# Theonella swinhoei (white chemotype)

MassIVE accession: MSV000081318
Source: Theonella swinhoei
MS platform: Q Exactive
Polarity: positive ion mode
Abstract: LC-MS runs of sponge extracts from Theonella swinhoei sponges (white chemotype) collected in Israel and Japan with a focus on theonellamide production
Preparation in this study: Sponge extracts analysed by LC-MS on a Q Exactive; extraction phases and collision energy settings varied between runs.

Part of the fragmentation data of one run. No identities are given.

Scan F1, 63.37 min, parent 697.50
157.122;33 / 175.133;85 / 233.174;42 / 296.295;44 / 389.251;73 / 447.292;100 / 505.334;94 / 563.377;83 / 621.418;79 / 679.460;74

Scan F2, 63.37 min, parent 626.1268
157.122;43 / 175.133;100 / 227.201;93 / 233.175;39 / 325.273;19 / 389.251;36 / 447.293;51 / 505.334;46 / 563.377;46 / 621.419;54

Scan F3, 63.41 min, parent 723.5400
157.122;44 / 175.133;100 / 233.175;44 / 389.251;54 / 438.287;31 / 447.292;76 / 505.334;69 / 563.376;71 / 621.418;72 / 679.460;74

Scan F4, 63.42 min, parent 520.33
130.159;100 / 131.163;9 / 133.086;16 / 149.045;9 / 167.055;16 / 299.061;55 / 300.062;17 / 301.059;10 / 344.976;14 / 359.028;5

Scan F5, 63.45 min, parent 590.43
133.086;13 / 157.123;16 / 175.133;32 / 233.175;8 / 313.273;100 / 314.277;60 / 315.279;28 / 335.255;22 / 505.333;15 / 553.511;18

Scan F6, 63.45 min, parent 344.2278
57.071;4 / 71.086;3 / 87.045;5 / 89.060;100 / 90.064;5 / 98.985;32 / 133.086;37 / 134.089;3 / 174.992;4 / 177.112;4

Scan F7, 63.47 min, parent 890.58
531.239;76 / 532.242;100 / 550.253;27 / 559.234;41 / 560.237;49 / 591.260;71 / 592.263;100 / 593.266;32 / 609.269;30 / 610.273;35

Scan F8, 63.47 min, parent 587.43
123.117;4 / 175.133;2 / 239.237;9 / 257.247;5 / 313.273;100 / 314.277;23 / 315.280;4 / 551.503;25 / 552.506;12 / 553.511;2

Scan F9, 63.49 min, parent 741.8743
175.133;97 / 233.174;42 / 299.061;100 / 359.028;45 / 447.292;51 / 505.335;49 / 563.377;47 / 621.418;44 / 679.459;62 / 737.503;61

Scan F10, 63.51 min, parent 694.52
157.122;42 / 175.133;100 / 233.175;51 / 311.294;26 / 389.251;29 / 447.292;30 / 505.334;30 / 563.377;29 / 621.418;31 / 679.460;31

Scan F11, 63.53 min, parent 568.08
123.117;7 / 157.122;4 / 175.133;9 / 227.201;6 / 239.237;8 / 257.247;9 / 313.273;100 / 314.277;12 / 425.828;4 / 551.503;11

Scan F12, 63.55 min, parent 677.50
233.175;100 / 291.217;24 / 389.251;44 / 447.293;71 / 505.334;75 / 525.351;21 / 563.377;64 / 564.381;20 / 621.418;82 / 622.424;27

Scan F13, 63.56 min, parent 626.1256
157.122;41 / 175.133;91 / 227.200;100 / 233.175;37 / 355.320;22 / 389.251;39 / 447.293;52 / 505.334;53 / 563.376;51 / 621.419;56

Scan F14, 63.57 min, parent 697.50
175.133;73 / 233.175;37 / 331.209;30 / 389.251;77 / 447.292;100 / 505.335;84 / 563.377;75 / 621.418;74 / 679.461;71 / 680.462;30

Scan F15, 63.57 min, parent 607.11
133.086;30 / 157.122;49 / 175.133;100 / 233.174;42 / 389.250;31 / 438.290;13 / 447.293;38 / 505.334;41 / 531.238;13 / 563.377;37

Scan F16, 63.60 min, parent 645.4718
157.122;37 / 175.133;100 / 233.175;46 / 266.284;24 / 389.251;36 / 447.292;54 / 505.335;46 / 563.377;50 / 621.418;58 / 622.420;17

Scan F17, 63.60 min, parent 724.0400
157.122;41 / 175.133;100 / 233.175;37 / 249.148;25 / 389.251;47 / 447.293;67 / 505.335;62 / 563.377;59 / 621.418;60 / 679.460;72

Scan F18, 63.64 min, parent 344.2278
57.071;4 / 87.045;5 / 89.060;100 / 90.064;4 / 98.985;53 / 116.144;5 / 130.159;5 / 133.086;38 / 174.992;8 / 177.112;4

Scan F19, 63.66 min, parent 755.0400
175.133;85 / 233.175;39 / 389.250;77 / 447.293;100 / 505.334;87 / 563.377;89 / 621.418;93 / 679.460;85 / 737.502;80 / 753.499;46

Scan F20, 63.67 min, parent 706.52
233.174;81 / 249.148;51 / 327.077;66 / 447.293;52 / 453.218;100 / 505.334;52 / 563.376;52 / 579.360;91 / 621.419;69 / 679.459;71

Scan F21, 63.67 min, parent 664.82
157.122;30 / 175.133;73 / 233.174;33 / 439.203;40 / 447.292;37 / 495.266;100 / 496.268;39 / 505.334;38 / 563.376;36 / 621.418;39

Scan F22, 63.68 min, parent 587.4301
157.122;17 / 175.133;35 / 233.175;13 / 313.273;100 / 314.277;25 / 389.250;11 / 505.336;12 / 551.502;26 / 552.509;11 / 563.378;12

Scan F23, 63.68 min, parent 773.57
175.133;63 / 184.073;100 / 233.175;28 / 389.251;16 / 447.290;15 / 505.334;18 / 563.376;18 / 621.418;20 / 679.461;16 / 737.501;23

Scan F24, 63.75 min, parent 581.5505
57.034;26 / 57.071;27 / 59.050;100 / 69.071;16 / 71.086;24 / 81.071;15 / 85.102;16 / 87.045;14 / 95.086;16 / 117.091;16

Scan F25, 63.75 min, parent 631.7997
133.086;16 / 157.122;40 / 175.133;100 / 225.043;13 / 233.175;43 / 389.250;19 / 447.293;28 / 505.335;24 / 563.376;24 / 621.418;24

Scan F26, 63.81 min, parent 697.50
175.133;87 / 233.174;44 / 296.294;46 / 311.294;42 / 389.250;85 / 447.292;100 / 505.334;94 / 563.376;84 / 621.418;82 / 679.459;72

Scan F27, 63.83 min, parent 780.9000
175.133;100 / 233.175;47 / 299.061;28 / 389.250;26 / 447.292;34 / 505.334;35 / 563.376;38 / 621.417;38 / 679.459;47 / 737.502;47

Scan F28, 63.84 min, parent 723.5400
175.133;100 / 233.174;52 / 389.251;46 / 447.292;65 / 453.219;53 / 505.334;58 / 563.376;56 / 579.360;55 / 621.418;58 / 679.459;61

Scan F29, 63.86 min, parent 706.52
233.175;19 / 327.078;73 / 328.081;17 / 453.219;100 / 454.222;36 / 579.360;86 / 580.363;46 / 581.366;11 / 621.418;11 / 679.459;12

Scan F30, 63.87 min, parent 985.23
149.045;41 / 167.055;45 / 225.043;52 / 239.095;57 / 285.008;41 / 299.061;100 / 300.062;58 / 301.059;57 / 359.028;65 / 361.026;55

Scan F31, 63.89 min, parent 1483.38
149.045;24 / 167.055;83 / 221.084;24 / 225.042;79 / 239.094;75 / 285.009;51 / 299.061;100 / 300.061;27 / 344.975;23 / 359.027;42

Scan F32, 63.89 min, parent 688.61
157.122;17 / 175.133;37 / 233.174;13 / 239.237;10 / 313.273;100 / 314.277;24 / 341.305;95 / 342.308;23 / 505.335;10 / 686.801;50

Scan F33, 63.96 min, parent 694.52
157.122;11 / 175.133;28 / 233.175;12 / 389.250;5 / 447.292;7 / 505.334;7 / 563.376;6 / 621.420;7 / 679.459;7 / 692.616;100

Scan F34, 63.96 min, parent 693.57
157.122;9 / 175.133;21 / 225.042;3 / 233.175;9 / 447.294;3 / 505.334;3 / 563.377;3 / 621.422;3 / 679.461;4 / 693.570;100

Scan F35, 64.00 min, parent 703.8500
175.133;12 / 233.175;6 / 327.078;81 / 447.292;6 / 453.219;100 / 505.334;6 / 563.377;6 / 579.359;69 / 621.419;6 / 679.460;7

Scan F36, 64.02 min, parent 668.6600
266.284;14 / 278.284;55 / 279.267;20 / 282.279;10 / 296.294;100 / 314.305;41 / 359.028;8 / 634.613;26 / 650.646;6 / 652.624;31

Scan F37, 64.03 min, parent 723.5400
175.133;36 / 327.078;51 / 447.292;27 / 453.218;84 / 454.222;32 / 579.359;100 / 580.363;47 / 679.460;28 / 705.500;59 / 706.504;34

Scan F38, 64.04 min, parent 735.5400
175.133;100 / 184.073;59 / 233.174;45 / 327.078;56 / 453.219;84 / 579.359;97 / 580.362;48 / 621.419;36 / 679.459;49 / 705.501;51

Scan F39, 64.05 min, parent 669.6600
264.268;20 / 278.284;59 / 279.263;18 / 282.279;39 / 296.294;100 / 297.298;19 / 300.289;13 / 314.305;49 / 634.613;21 / 652.624;24

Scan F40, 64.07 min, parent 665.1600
157.122;24 / 175.133;59 / 233.174;24 / 256.263;29 / 311.294;23 / 359.028;66 / 439.203;41 / 495.265;100 / 496.268;43 / 621.417;22

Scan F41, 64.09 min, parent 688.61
157.122;13 / 175.133;28 / 233.174;14 / 313.273;90 / 314.276;20 / 341.305;100 / 342.308;26 / 447.293;11 / 579.536;11 / 686.800;58

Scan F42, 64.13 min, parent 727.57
175.133;12 / 197.081;100 / 198.084;11 / 389.250;7 / 447.292;9 / 505.334;9 / 563.375;9 / 621.418;8 / 679.459;6 / 725.829;8

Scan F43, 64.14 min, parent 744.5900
175.133;17 / 183.065;10 / 197.081;100 / 198.084;11 / 225.043;9 / 285.009;15 / 299.061;21 / 300.062;10 / 355.069;12 / 359.028;12

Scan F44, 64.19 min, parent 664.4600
175.133;4 / 327.077;3 / 383.140;9 / 439.203;41 / 440.206;13 / 495.266;100 / 496.269;40 / 497.272;8 / 551.328;16 / 552.331;7

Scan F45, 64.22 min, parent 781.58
175.133;48 / 439.203;22 / 447.292;25 / 495.265;100 / 496.268;36 / 551.329;44 / 563.376;22 / 621.418;27 / 679.459;27 / 737.502;25

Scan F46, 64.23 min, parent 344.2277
57.071;4 / 60.045;3 / 87.045;5 / 89.060;100 / 90.064;5 / 98.985;43 / 130.159;4 / 133.086;39 / 174.992;6 / 177.112;5

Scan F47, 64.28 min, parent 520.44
130.159;100 / 131.163;9 / 133.086;14 / 149.045;5 / 167.055;9 / 225.043;4 / 299.061;31 / 300.062;10 / 301.059;6 / 344.976;7

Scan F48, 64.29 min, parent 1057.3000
149.045;32 / 167.055;30 / 225.043;47 / 239.095;64 / 285.009;53 / 299.061;100 / 300.062;39 / 355.070;36 / 359.028;55 / 360.028;28

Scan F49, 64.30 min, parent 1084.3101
225.043;39 / 239.095;52 / 285.009;45 / 299.061;100 / 300.062;22 / 344.976;21 / 355.070;66 / 356.070;20 / 359.028;67 / 360.028;18

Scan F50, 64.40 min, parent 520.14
130.159;100 / 131.163;9 / 133.086;31 / 149.045;3 / 167.055;4 / 177.112;6 / 225.043;4 / 299.061;17 / 300.062;5 / 344.976;4

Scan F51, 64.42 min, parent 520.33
130.159;100 / 133.086;26 / 149.045;14 / 167.055;20 / 223.063;9 / 225.043;12 / 299.061;80 / 300.062;25 / 301.059;13 / 344.976;19

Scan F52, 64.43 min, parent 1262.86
285.009;14 / 299.061;25 / 359.028;19 / 533.254;55 / 534.257;23 / 592.268;38 / 593.275;100 / 594.278;40 / 871.572;16 / 1260.883;15

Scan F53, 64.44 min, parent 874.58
460.222;5 / 533.254;49 / 534.257;63 / 535.260;16 / 592.268;25 / 593.274;96 / 594.278;100 / 595.281;30 / 596.283;5 / 872.576;7

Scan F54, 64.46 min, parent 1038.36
73.047;24 / 91.058;22 / 167.055;26 / 223.064;71 / 225.043;100 / 226.043;14 / 227.022;14 / 239.095;44 / 285.009;13 / 299.061;37

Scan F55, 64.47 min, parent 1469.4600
149.045;30 / 167.055;66 / 225.043;58 / 239.095;48 / 285.009;100 / 299.061;94 / 300.062;21 / 344.975;21 / 355.070;30 / 359.028;83

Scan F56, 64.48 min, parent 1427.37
167.055;39 / 225.043;36 / 268.978;17 / 285.009;100 / 286.009;20 / 299.061;75 / 300.062;18 / 355.069;26 / 359.028;66 / 360.028;20

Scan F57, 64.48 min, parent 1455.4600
149.045;26 / 167.055;71 / 225.043;65 / 239.095;52 / 285.009;98 / 299.061;100 / 300.062;24 / 355.070;31 / 359.028;88 / 360.028;24

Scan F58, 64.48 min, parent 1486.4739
167.055;75 / 225.043;63 / 239.095;52 / 285.009;100 / 286.009;30 / 299.061;99 / 300.062;31 / 355.069;27 / 359.028;81 / 360.028;30

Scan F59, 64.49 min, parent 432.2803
71.086;4 / 73.048;9 / 74.061;4 / 75.000;4 / 76.997;4 / 89.060;43 / 91.058;4 / 98.985;100 / 133.086;18 / 149.024;17

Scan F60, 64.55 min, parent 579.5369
57.071;100 / 59.050;86 / 69.071;26 / 71.086;95 / 81.070;49 / 83.086;35 / 85.102;62 / 95.086;71 / 97.102;27 / 109.102;34

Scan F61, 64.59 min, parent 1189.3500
267.000;39 / 268.976;31 / 281.051;35 / 285.009;74 / 299.061;100 / 344.976;31 / 355.069;86 / 356.070;31 / 359.028;97 / 360.027;36

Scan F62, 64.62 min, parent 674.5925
57.071;31 / 59.050;100 / 60.045;62 / 71.086;32 / 76.040;29 / 76.076;96 / 81.071;50 / 85.102;21 / 95.086;40 / 109.102;25

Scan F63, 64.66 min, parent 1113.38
91.058;26 / 149.045;16 / 167.055;38 / 223.063;61 / 225.043;100 / 226.043;18 / 239.095;42 / 285.009;19 / 299.061;47 / 359.028;15

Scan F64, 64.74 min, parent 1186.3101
281.051;23 / 285.009;50 / 286.009;11 / 299.061;100 / 300.061;25 / 344.976;26 / 355.070;31 / 359.028;87 / 360.028;26 / 361.025;13

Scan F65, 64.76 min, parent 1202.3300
281.051;15 / 285.009;43 / 299.061;100 / 300.062;19 / 344.976;22 / 355.069;44 / 356.070;11 / 359.028;89 / 360.028;22 / 415.036;13

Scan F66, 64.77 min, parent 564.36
130.159;9 / 133.086;100 / 175.075;7 / 177.112;21 / 407.816;38 / 413.265;20 / 423.833;12 / 425.827;83 / 443.838;27 / 481.816;47

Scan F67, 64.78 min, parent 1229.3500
281.051;19 / 285.009;48 / 299.061;100 / 300.061;22 / 341.018;13 / 344.975;16 / 355.069;56 / 356.069;18 / 359.028;77 / 360.028;21

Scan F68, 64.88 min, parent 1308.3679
91.058;19 / 149.045;33 / 167.055;61 / 225.043;61 / 239.095;69 / 285.009;54 / 299.061;100 / 300.062;28 / 344.975;21 / 359.028;51

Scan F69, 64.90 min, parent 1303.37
268.977;9 / 281.051;13 / 285.009;39 / 299.061;100 / 300.062;18 / 344.976;17 / 355.069;52 / 356.071;16 / 359.028;55 / 360.028;16

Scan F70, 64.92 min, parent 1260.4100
281.050;13 / 285.009;35 / 299.061;100 / 300.062;21 / 301.059;7 / 344.976;14 / 355.069;32 / 356.070;8 / 359.028;48 / 360.028;13

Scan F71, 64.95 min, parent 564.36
130.159;7 / 133.086;100 / 177.112;18 / 407.817;14 / 413.265;13 / 423.832;7 / 425.827;45 / 426.797;8 / 443.837;16 / 481.816;25

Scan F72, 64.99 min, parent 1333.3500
281.050;14 / 285.009;51 / 299.061;100 / 300.062;16 / 344.976;21 / 355.069;38 / 356.070;9 / 359.028;71 / 360.028;17 / 418.995;9

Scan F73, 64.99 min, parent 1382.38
149.045;32 / 167.055;67 / 225.043;67 / 239.095;78 / 285.009;56 / 299.061;100 / 300.062;26 / 344.975;19 / 359.028;57 / 360.028;19

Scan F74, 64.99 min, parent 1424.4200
299.061;79 / 300.062;23 / 341.017;33 / 344.976;29 / 355.069;100 / 356.070;37 / 357.068;26 / 359.028;59 / 360.028;21 / 429.088;57

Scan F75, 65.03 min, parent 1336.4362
149.045;17 / 167.055;46 / 223.064;45 / 225.043;100 / 226.043;21 / 239.095;55 / 285.009;25 / 299.061;58 / 300.062;17 / 359.028;20

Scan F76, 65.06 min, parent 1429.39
299.062;100 / 300.062;45 / 301.059;39 / 344.975;20 / 355.070;43 / 356.070;24 / 357.068;20 / 359.028;79 / 360.028;43 / 361.025;40

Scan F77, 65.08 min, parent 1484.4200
149.045;30 / 167.055;74 / 225.043;68 / 239.095;77 / 285.009;55 / 299.061;100 / 300.062;24 / 344.976;23 / 359.028;62 / 360.029;19

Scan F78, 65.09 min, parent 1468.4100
341.018;12 / 344.975;26 / 355.069;66 / 356.070;18 / 359.028;100 / 360.029;24 / 361.025;9 / 415.037;15 / 418.994;14 / 429.088;14

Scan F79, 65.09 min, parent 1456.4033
149.045;30 / 167.055;62 / 177.040;18 / 225.043;71 / 239.095;74 / 285.009;52 / 299.061;100 / 300.062;28 / 344.975;19 / 359.028;52

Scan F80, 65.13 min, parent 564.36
130.159;8 / 133.086;100 / 177.112;17 / 301.141;11 / 407.817;36 / 413.266;31 / 414.269;12 / 425.827;58 / 443.836;12 / 481.817;34

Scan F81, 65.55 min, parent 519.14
130.159;100 / 131.162;6 / 133.086;14 / 149.045;3 / 167.055;5 / 177.112;3 / 299.061;20 / 300.062;5 / 301.059;2 / 344.976;5

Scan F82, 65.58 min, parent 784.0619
115.076;69 / 117.091;100 / 175.133;51 / 389.250;46 / 447.292;56 / 505.334;61 / 563.376;56 / 621.418;53 / 679.460;52 / 737.501;47

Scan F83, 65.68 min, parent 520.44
130.159;100 / 131.163;9 / 133.086;26 / 149.045;10 / 167.055;14 / 225.043;8 / 299.061;53 / 300.062;18 / 301.059;8 / 344.976;15

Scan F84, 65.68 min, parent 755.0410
115.076;62 / 117.091;100 / 175.133;43 / 389.250;25 / 447.292;35 / 505.334;32 / 563.377;29 / 621.418;27 / 679.460;24 / 737.501;23

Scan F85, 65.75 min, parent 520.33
130.159;100 / 131.162;9 / 133.086;12 / 149.045;5 / 167.055;6 / 225.043;3 / 299.061;23 / 300.062;7 / 301.059;4 / 344.976;6

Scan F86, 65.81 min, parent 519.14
130.159;100 / 131.162;6 / 133.086;27 / 149.045;5 / 167.055;6 / 177.112;5 / 225.043;4 / 299.061;27 / 300.062;6 / 344.976;7

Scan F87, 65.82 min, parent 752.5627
108.086;17 / 115.076;72 / 117.091;100 / 157.122;25 / 175.133;43 / 227.200;33 / 233.174;14 / 447.292;8 / 495.265;12 / 505.335;8

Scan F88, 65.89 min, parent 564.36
133.086;100 / 175.075;8 / 177.112;19 / 301.140;14 / 407.816;29 / 413.266;42 / 414.269;14 / 425.827;43 / 443.838;11 / 481.816;27

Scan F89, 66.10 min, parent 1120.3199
167.055;54 / 221.084;25 / 225.043;93 / 239.095;95 / 240.095;20 / 285.009;51 / 299.061;100 / 300.062;26 / 355.070;29 / 359.028;52

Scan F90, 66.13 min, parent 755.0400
115.076;59 / 117.091;100 / 175.133;40 / 227.200;34 / 389.250;32 / 447.292;41 / 505.334;33 / 563.375;34 / 621.418;35 / 679.459;30

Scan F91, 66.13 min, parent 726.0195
115.076;52 / 117.091;100 / 175.133;40 / 331.208;22 / 389.250;62 / 447.292;73 / 505.334;64 / 563.376;60 / 621.417;56 / 679.459;49

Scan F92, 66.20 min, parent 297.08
76.076;1 / 88.113;2 / 116.144;3 / 130.159;100 / 131.162;11 / 144.175;11 / 145.178;1 / 148.990;1 / 281.050;2 / 283.029;3

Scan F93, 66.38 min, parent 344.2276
87.045;4 / 89.060;100 / 90.064;5 / 98.985;34 / 116.144;2 / 130.159;4 / 133.086;40 / 134.089;3 / 174.992;6 / 177.112;5

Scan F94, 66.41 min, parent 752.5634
108.086;17 / 115.076;72 / 117.091;100 / 157.122;25 / 175.133;44 / 227.200;40 / 233.174;14 / 447.292;8 / 495.265;13 / 505.334;9

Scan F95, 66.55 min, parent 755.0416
115.076;68 / 117.091;100 / 175.133;44 / 389.250;35 / 447.292;41 / 505.334;39 / 563.376;38 / 621.417;35 / 679.459;32 / 737.501;28

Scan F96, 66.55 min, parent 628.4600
87.045;5 / 89.060;3 / 101.060;3 / 103.076;11 / 115.076;4 / 117.091;6 / 133.086;2 / 149.023;8 / 227.200;100 / 228.204;16

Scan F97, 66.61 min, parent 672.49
149.023;2 / 157.122;2 / 175.133;6 / 227.200;100 / 228.204;17 / 233.174;2 / 241.143;2 / 283.263;2 / 670.454;26 / 670.956;23

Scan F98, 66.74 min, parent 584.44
133.086;1 / 147.102;2 / 149.023;1 / 197.117;1 / 199.170;1 / 227.200;100 / 228.204;16 / 229.206;1 / 241.143;2 / 313.273;1

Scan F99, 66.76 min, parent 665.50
175.133;57 / 359.028;55 / 439.203;43 / 447.292;54 / 495.265;100 / 496.268;48 / 505.334;49 / 563.376;44 / 621.418;43 / 663.443;45

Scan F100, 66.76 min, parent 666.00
175.133;81 / 359.028;53 / 389.250;78 / 439.203;45 / 447.292;100 / 495.266;97 / 496.269;69 / 505.334;88 / 563.376;78 / 621.418;71

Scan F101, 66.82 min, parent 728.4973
115.076;3 / 117.091;5 / 389.250;4 / 447.292;4 / 505.334;4 / 563.376;4 / 621.417;3 / 679.459;3 / 726.165;4 / 728.496;100

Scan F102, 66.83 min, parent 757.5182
115.076;5 / 117.091;8 / 389.250;5 / 447.292;6 / 505.334;5 / 563.376;5 / 621.418;5 / 679.459;4 / 737.502;4 / 757.518;100

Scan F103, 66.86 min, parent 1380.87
221.084;34 / 225.043;82 / 239.095;75 / 285.009;57 / 299.061;100 / 300.062;28 / 301.059;18 / 355.070;33 / 359.028;59 / 360.028;22

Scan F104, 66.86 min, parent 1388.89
221.084;31 / 225.043;81 / 239.095;78 / 240.095;16 / 285.009;53 / 299.061;100 / 300.062;26 / 355.070;35 / 359.028;58 / 360.029;19

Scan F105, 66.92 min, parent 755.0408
115.076;44 / 117.091;100 / 175.133;37 / 389.251;73 / 447.292;83 / 505.334;88 / 563.376;72 / 621.418;66 / 679.460;61 / 737.502;51

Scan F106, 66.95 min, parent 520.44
130.159;100 / 131.163;10 / 133.086;12 / 149.045;8 / 167.055;11 / 225.043;6 / 299.061;41 / 300.062;12 / 301.059;8 / 344.976;11

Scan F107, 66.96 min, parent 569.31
227.200;8 / 377.805;7 / 395.816;4 / 404.791;3 / 420.808;4 / 422.803;33 / 423.804;7 / 485.811;3 / 567.279;3 / 569.314;100

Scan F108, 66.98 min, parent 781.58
175.133;91 / 389.250;45 / 393.297;100 / 413.266;46 / 447.292;66 / 505.334;53 / 563.377;56 / 621.418;70 / 679.460;69 / 737.502;81

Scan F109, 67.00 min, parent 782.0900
175.133;46 / 227.200;13 / 393.297;100 / 413.266;38 / 447.294;14 / 505.332;13 / 563.376;26 / 621.415;24 / 679.461;30 / 737.503;13

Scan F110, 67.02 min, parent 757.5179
115.076;4 / 117.091;7 / 175.133;3 / 389.251;4 / 447.292;4 / 505.333;4 / 563.377;4 / 621.418;4 / 679.460;4 / 757.517;100

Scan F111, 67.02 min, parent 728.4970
117.091;4 / 389.250;2 / 447.292;3 / 505.334;2 / 563.375;2 / 621.417;2 / 725.828;4 / 726.164;5 / 726.497;4 / 728.496;100

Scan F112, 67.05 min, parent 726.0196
115.076;44 / 117.091;100 / 175.133;28 / 331.209;26 / 389.251;61 / 447.292;69 / 505.334;60 / 563.376;55 / 621.417;53 / 679.459;51

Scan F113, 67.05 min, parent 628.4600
149.023;6 / 157.122;3 / 175.133;6 / 227.200;100 / 228.204;17 / 389.251;3 / 422.803;5 / 447.293;4 / 569.314;5 / 621.418;3

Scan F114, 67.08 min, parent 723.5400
175.133;70 / 389.250;75 / 409.266;40 / 438.287;37 / 447.292;98 / 505.334;86 / 563.376;83 / 621.418;89 / 679.459;98 / 721.474;100

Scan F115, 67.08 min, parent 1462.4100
221.084;48 / 225.043;97 / 226.043;19 / 239.095;91 / 240.095;19 / 285.009;45 / 299.061;100 / 300.062;26 / 355.070;28 / 359.028;49

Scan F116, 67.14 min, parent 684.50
175.133;64 / 389.250;73 / 409.266;53 / 438.287;54 / 447.293;91 / 467.307;52 / 505.335;76 / 563.376;68 / 621.418;81 / 679.460;100

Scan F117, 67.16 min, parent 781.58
175.133;52 / 389.251;35 / 393.297;100 / 413.266;45 / 447.292;49 / 505.334;41 / 563.376;41 / 621.418;50 / 679.460;53 / 737.502;53

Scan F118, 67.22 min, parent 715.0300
157.122;18 / 175.133;36 / 227.200;100 / 233.175;18 / 389.251;9 / 447.293;12 / 563.378;11 / 621.419;11 / 679.460;14 / 713.523;15
